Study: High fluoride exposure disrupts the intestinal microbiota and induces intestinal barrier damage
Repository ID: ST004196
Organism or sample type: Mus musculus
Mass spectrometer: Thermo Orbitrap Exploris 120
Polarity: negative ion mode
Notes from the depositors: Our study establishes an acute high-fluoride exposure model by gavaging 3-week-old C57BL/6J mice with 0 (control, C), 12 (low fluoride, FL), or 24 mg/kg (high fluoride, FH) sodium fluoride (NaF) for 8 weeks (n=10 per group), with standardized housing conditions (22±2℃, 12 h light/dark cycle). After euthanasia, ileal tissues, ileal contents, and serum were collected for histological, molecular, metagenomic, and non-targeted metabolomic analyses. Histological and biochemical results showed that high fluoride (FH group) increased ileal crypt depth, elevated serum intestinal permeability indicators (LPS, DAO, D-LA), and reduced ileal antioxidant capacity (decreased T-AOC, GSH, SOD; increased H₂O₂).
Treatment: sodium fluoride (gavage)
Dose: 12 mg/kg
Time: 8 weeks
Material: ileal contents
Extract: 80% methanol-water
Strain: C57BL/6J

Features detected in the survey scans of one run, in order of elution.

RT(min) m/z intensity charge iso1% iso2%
3.56 246.0977 6.7e5 1 13 -
3.57 366.1184 3.3e6 1 20 -
3.57 157.0502 1.1e6 - - -
3.57 230.1392 5.2e5 - - -
3.57 537.1537 4.5e5 1 31 -
3.58 482.2286 3.1e6 1 32 -
3.58 472.2000 2.3e6 1 33 30
3.58 435.1401 2.0e6 1 23 5
3.58 499.2190 8.8e5 1 27 -
3.58 403.1598 2.1e6 1 19 -
3.58 305.1056 8.0e5 1 14 -
3.58 287.1858 4.1e5 - - -
3.59 129.0554 2.4e6 1 7 -
3.59 291.0649 3.1e6 1 11 37
3.59 486.2559 1.1e6 1 24 -
3.59 491.1759 6.1e5 1 23 -
3.59 356.1816 5.5e5 - - -
3.60 307.1391 3.2e6 1 14 -
3.60 401.1808 2.5e6 1 22 -
3.60 365.1959 9.9e5 1 22 -
3.60 213.9633 7.7e5 - - -
3.60 323.0798 6.8e5 - - -
3.60 441.1760 4.8e5 1 21 -
3.60 75.0086 1.3e6 - - -
3.60 459.1287 1.3e6 1 26 -
3.60 421.1829 9.9e5 1 24 -
3.60 206.0818 5.9e5 - - -
3.61 389.0900 1.9e6 1 16 -
3.61 583.2673 5.3e5 2 51 -
3.61 186.1131 5.3e5 - - -
3.61 381.0751 3.6e6 1 20 3
3.61 466.2337 2.3e6 1 28 6
3.61 247.1182 1.3e6 1 11 -
3.61 593.1501 9.3e5 1 32 -
3.61 662.3210 5.7e5 1 42 -
3.61 243.1233 5.1e5 - - -
3.62 565.1190 2.6e6 1 26 6
3.62 449.2018 7.7e5 1 19 -
3.62 299.1190 6.7e5 2 30 -
3.62 376.1788 5.8e5 1 21 -
